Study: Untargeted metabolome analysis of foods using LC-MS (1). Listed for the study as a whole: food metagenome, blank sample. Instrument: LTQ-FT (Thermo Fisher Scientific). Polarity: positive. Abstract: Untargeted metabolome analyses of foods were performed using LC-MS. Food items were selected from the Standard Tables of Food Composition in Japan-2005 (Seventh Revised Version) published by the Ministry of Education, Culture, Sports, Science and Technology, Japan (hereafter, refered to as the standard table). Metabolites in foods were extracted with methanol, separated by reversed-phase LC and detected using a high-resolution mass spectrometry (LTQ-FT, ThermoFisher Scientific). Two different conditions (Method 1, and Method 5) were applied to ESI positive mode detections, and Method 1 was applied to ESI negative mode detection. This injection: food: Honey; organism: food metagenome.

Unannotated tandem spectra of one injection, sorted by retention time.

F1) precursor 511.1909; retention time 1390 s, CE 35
292.217: 4
299.110: 2
300.137: 3
331.160: 8
349.047: 1
373.211: 2
410.503: 2
439.273: 1
445.334: 3
446.448: 1
457.138: 2
475.296: 6
483.836: 2
493.289: 100
494.228: 3
498.754: 3

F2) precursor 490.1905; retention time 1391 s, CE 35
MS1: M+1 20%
166.018: 1
310.219: 10
328.127: 2
444.115: 1
454.252: 4
472.187: 100

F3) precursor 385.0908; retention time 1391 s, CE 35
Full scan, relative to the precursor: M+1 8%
222.068: 1
223.071: 2
234.875: 1
258.985: 12
264.945: 6
276.974: 46
288.990: 2
294.977: 86
301.110: 2
306.881: 9
313.071: 2
318.881: 2
325.059: 65
330.737: 3
331.356: 1
336.974: 7
338.873: 2
348.918: 42
367.016: 100
372.650: 3
376.193: 3

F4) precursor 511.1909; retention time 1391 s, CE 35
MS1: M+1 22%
292.104: 3
331.144: 8
349.342: 3
373.112: 1
422.700: 1
445.383: 2
457.121: 5
465.002: 1
465.930: 1
475.223: 7
493.193: 100

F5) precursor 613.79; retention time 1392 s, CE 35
314.127: 20
325.719: 13
397.905: 17
415.129: 15
433.172: 18
451.553: 57
457.297: 27
487.140: 53
505.016: 41
525.154: 33
554.184: 34
560.282: 28
576.913: 42
577.614: 34
595.398: 100
596.100: 9

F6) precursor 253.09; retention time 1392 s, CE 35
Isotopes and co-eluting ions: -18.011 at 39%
84.899: 2
97.009: 3
105.951: 2
120.080: 9
120.965: 2
127.032: 5
138.989: 6
144.955: 1
147.029: 1
150.994: 3
156.976: 2
160.931: 1
162.949: 2
165.014: 1
167.173: 1
175.116: 2
181.013: 2
186.912: 11
188.974: 27
193.140: 2
194.084: 1
198.898: 22
199.903: 1
207.051: 31
210.990: 7
216.975: 45
223.003: 7
225.118: 6
230.818: 2
234.953: 100
236.017: 1
238.183: 1
244.212: 2

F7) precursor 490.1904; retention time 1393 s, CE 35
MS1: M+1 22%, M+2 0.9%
165.964: 3
310.238: 9
328.147: 2
454.237: 4
472.189: 100

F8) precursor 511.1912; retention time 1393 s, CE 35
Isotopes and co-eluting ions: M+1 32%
331.108: 8
391.267: 2
445.396: 2
475.213: 7
489.901: 1
493.198: 100

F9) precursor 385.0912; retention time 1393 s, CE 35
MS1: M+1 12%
259.070: 11
264.996: 5
276.891: 28
289.059: 3
294.974: 73
307.000: 6
313.049: 1
318.678: 3
325.018: 56
330.975: 2
336.901: 4
348.957: 33
366.978: 100
376.130: 3

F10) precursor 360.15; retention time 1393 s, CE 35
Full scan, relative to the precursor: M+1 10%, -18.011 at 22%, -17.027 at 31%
127.033: 1
144.932: 1
179.942: 2
198.124: 3
234.159: 2
258.870: 1
268.070: 1
288.901: 4
324.834: 100
332.320: 9
341.333: 1
342.175: 26
343.144: 3

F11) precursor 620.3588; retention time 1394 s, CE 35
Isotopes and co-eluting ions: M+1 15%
263.082: 2
274.290: 1
283.272: 2
292.739: 2
330.055: 1
337.354: 1
392.081: 3
404.205: 3
422.849: 2
439.805: 6
440.486: 2
458.356: 74
465.236: 3
467.724: 1
468.826: 3
470.743: 2
482.510: 3
500.479: 100
501.881: 2
507.286: 2
519.387: 4
524.150: 6
530.169: 2
531.441: 3
536.240: 1
549.378: 2
554.344: 1
566.567: 3
567.545: 10
584.461: 99
585.437: 2
587.684: 8
598.010: 5
602.305: 42
603.399: 3
606.659: 3

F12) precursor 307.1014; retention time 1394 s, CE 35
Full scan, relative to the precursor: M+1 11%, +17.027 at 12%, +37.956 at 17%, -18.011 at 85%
116.895: 3
126.972: 4
145.047: 16
153.026: 2
162.846: 7
169.066: 2
175.013: 2
181.122: 4
187.062: 2
193.026: 2
199.072: 5
203.073: 5
206.905: 2
210.937: 6
212.980: 3
217.131: 7
223.109: 2
225.038: 3
228.889: 2
233.059: 2
235.149: 3
240.985: 11
243.003: 4
246.195: 3
247.015: 11
253.015: 14
258.975: 8
260.929: 25
270.983: 35
271.888: 3
275.343: 2
277.154: 2
278.947: 6
289.111: 100
290.129: 3
298.280: 4
